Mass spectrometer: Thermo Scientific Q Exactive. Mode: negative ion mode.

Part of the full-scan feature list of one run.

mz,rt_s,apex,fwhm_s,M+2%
409.091,557,8.5e4,13,-
391.125,557,6.1e4,20,-
200.174,557,5.7e4,23,-
80.917,557,4.7e4,28,-
91.031,557,4.4e4,7,-
201.051,557,4.3e4,14,-
216.051,558,1.5e5,11,-
189.042,558,7.5e4,34,-
342.029,558,7.2e4,17,-
216.088,558,7.0e4,10,-
157.051,558,6.6e4,23,-
280.050,558,6.4e4,25,-
203.176,558,5.5e4,13,-
143.107,560,4.2e5,323,-
138.019,560,4.0e5,273,-
148.040,560,1.7e5,104,-
209.949,560,1.3e5,10,-
112.040,560,7.1e4,10,-
210.041,560,6.7e4,23,-
262.023,560,6.6e4,21,-
279.989,560,6.2e4,11,-
147.102,560,5.9e4,17,-
385.108,560,5.3e4,17,-
238.004,560,5.0e4,20,-
118.005,560,4.4e4,153,-
189.070,561,4.5e5,10,-
190.051,561,1.1e5,20,-
165.008,561,1.1e5,28,-
286.067,561,7.6e4,20,-
164.050,561,6.8e4,13,-
159.066,561,4.5e4,28,-
304.033,561,4.2e4,23,-
218.204,563,2.3e5,7,-
144.045,563,1.5e5,41,-
158.939,563,1.1e5,31,-
183.102,563,5.4e4,156,-
162.020,563,4.8e4,23,-
327.995,563,4.4e4,10,-
124.984,564,3.3e5,13,-
267.094,564,2.4e5,13,-
207.077,564,9.7e4,24,-
204.099,564,7.5e4,10,-
127.040,564,5.4e4,172,-
99.045,564,4.9e4,35,-
76.012,564,4.8e4,13,-
101.061,566,4.1e5,125,-
201.124,566,1.5e5,9,-
346.016,566,1.2e5,11,-
344.025,566,6.9e4,11,-
385.072,566,6.6e4,20,-
240.076,566,6.1e4,11,-
185.118,566,5.6e4,125,-
196.025,566,4.9e4,14,-
303.119,566,4.8e4,22,-
328.078,566,4.7e4,21,-
318.028,567,2.9e5,11,-
445.200,567,2.9e5,9,-
122.033,567,2.2e5,429,-
334.021,567,1.2e5,13,-
364.124,567,1.1e5,24,-
405.164,567,1.0e5,8,-
148.906,567,7.6e4,105,-
221.111,567,7.5e4,11,-
336.018,567,7.4e4,14,-
392.069,567,7.0e4,6,-
444.203,567,6.6e4,9,-
89.051,567,6.6e4,25,-
400.054,567,5.9e4,13,-
512.286,567,4.9e4,11,-
226.089,567,4.3e4,11,-
459.196,568,1.5e5,9,-
361.040,568,7.3e4,14,-
517.154,568,6.9e4,7,-
229.009,568,6.0e4,112,-
256.006,568,5.8e4,18,-
436.924,568,5.5e4,7,-
437.506,568,5.0e4,7,-
243.103,568,4.8e4,21,-
300.106,570,3.1e5,10,-
240.085,570,1.2e5,14,-
298.044,570,8.4e4,10,-
358.065,570,4.8e4,9,-
181.073,571,3.9e5,11,-
112.985,571,1.7e5,112,-
127.001,571,7.7e4,24,-
388.184,571,7.6e4,13,-
307.112,571,6.2e4,20,-
238.040,571,6.0e4,30,-
220.996,573,5.1e4,17,-
223.020,573,4.6e4,13,-
218.006,574,1.2e5,29,-
140.964,574,7.6e4,23,-
123.989,574,6.0e4,10,-
168.030,574,4.3e4,6,-
158.127,575,6.9e4,117,-
214.084,575,4.8e4,10,-
164.005,577,4.4e5,11,-
242.078,577,2.5e5,11,-
295.166,577,1.3e5,7,-
242.151,577,6.5e4,13,-
